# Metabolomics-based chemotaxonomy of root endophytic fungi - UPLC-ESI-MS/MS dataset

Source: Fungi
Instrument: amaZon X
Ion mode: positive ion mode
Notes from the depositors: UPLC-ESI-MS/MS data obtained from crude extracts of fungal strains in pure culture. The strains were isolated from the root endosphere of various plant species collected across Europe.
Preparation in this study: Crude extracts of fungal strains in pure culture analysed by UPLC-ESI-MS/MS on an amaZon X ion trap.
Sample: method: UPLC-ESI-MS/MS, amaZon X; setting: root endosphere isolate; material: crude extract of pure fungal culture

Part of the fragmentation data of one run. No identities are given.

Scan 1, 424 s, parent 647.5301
Peak m/z	500.3267	557.2585	558.2650	575.2772	585.2497	586.3130	601.3201	603.2911	604.2567	611.2930	619.3296	620.3068	629.2688	630.2929
rel. int.	9.9	23.2	7.4	9.3	14.8	6.8	11.6	100.0	29.4	17.2	18.9	6.4	66.5	23.3

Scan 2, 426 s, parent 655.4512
Peak m/z	299.0448	301.0522	317.0826	335.0777	335.9879	343.0876	534.0188	577.0740	594.0386	595.1110	596.0832	636.0660	637.0839	638.1427
rel. int.	10.3	9.3	57.7	80.5	14.0	13.6	17.1	9.8	18.4	100.0	34.7	11.4	31.9	11.5

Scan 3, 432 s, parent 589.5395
Peak m/z	181.1024	209.1291	272.9819	322.1764	323.0948	381.2325	393.2160	528.0399	529.0485	530.9553	570.0356	571.0060	571.9419	573.0250
rel. int.	13.2	13.6	22.7	100.0	12.8	22.1	71.1	14.0	16.1	45.4	16.6	78.9	38.5	23.6

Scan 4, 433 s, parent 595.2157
Peak m/z	283.0419	301.0872	317.0459	335.0733	336.0673	337.0533	443.1114	461.0959	533.1704	551.1635	575.1234	577.1898	578.0986	579.0609
rel. int.	9.2	9.7	20.6	81.7	10.6	10.3	7.2	9.4	12.7	10.6	8.4	100.0	23.3	13.8

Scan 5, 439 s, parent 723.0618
Peak m/z	268.9128	300.9294	341.0070	341.9503	359.0526	373.0009	373.9734	691.0036	705.1808
rel. int.	7.1	11.4	8.8	1.5	1.5	100.0	12.7	1.1	1.4

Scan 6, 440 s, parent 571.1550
Peak m/z	511.0168	525.1071	527.1228	535.0101	535.9995	537.0540	539.0022	540.0171	541.0267	543.0283	552.0461	553.0192	554.0081	555.0036
rel. int.	4.0	4.1	2.5	74.9	30.4	7.9	51.4	23.4	8.3	2.7	2.2	100.0	39.0	6.9

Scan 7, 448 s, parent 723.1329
Peak m/z	322.9909	354.9947	355.9847	389.1159	390.1270	541.2227	659.1442	660.1858	676.1020	703.3082	704.1320	704.3395	705.0588	705.2185
rel. int.	27.6	100.0	16.3	34.0	15.0	7.2	8.6	7.2	8.4	38.6	22.3	6.9	22.9	7.2

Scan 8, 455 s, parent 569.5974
Peak m/z	353.2001	354.2007	509.2604	510.2413	510.9970	511.3003	535.0768	539.0243	549.9937	551.0815	551.3531	552.2188	552.9559	556.0246
rel. int.	14.1	4.5	100.0	30.8	2.0	4.5	5.2	3.8	3.0	1.7	2.6	2.9	5.1	1.6

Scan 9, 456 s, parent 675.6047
Peak m/z	528.3427	534.3184	585.3664	586.3284	613.3137	629.3632	631.3353	632.3037	633.3102	639.3720	647.3782	657.3157	658.3587	659.3525
rel. int.	10.0	7.1	28.6	11.9	19.6	17.5	100.0	41.4	7.3	8.6	22.0	77.2	29.1	7.1

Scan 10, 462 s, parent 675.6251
Peak m/z	528.3612	585.3277	586.3162	603.2982	613.3309	614.2870	629.3513	631.3032	632.3250	633.2961	639.3260	647.3500	657.3461	658.3364
rel. int.	7.8	20.2	6.4	10.3	12.6	5.6	14.2	100.0	38.9	9.3	7.0	12.2	62.7	24.5

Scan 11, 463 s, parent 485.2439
Peak m/z	196.9868	211.0516	315.2158	319.0657	333.2308	334.2326	385.1573	441.2926	453.2641	454.2065	465.2047	466.1852	467.2078	468.2191
rel. int.	8.1	6.7	8.0	7.7	100.0	16.8	5.3	21.1	8.6	6.2	6.1	5.8	52.0	15.5

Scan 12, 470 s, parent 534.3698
Peak m/z	273.0078	301.0762	449.0235	472.0991	474.1059	474.9838	475.9627	491.0889	492.1177	503.1248	515.0096	516.1154	517.1360	518.1859
rel. int.	7.3	4.6	23.4	7.3	5.4	58.9	12.3	5.6	13.9	11.3	13.5	13.6	100.0	19.9
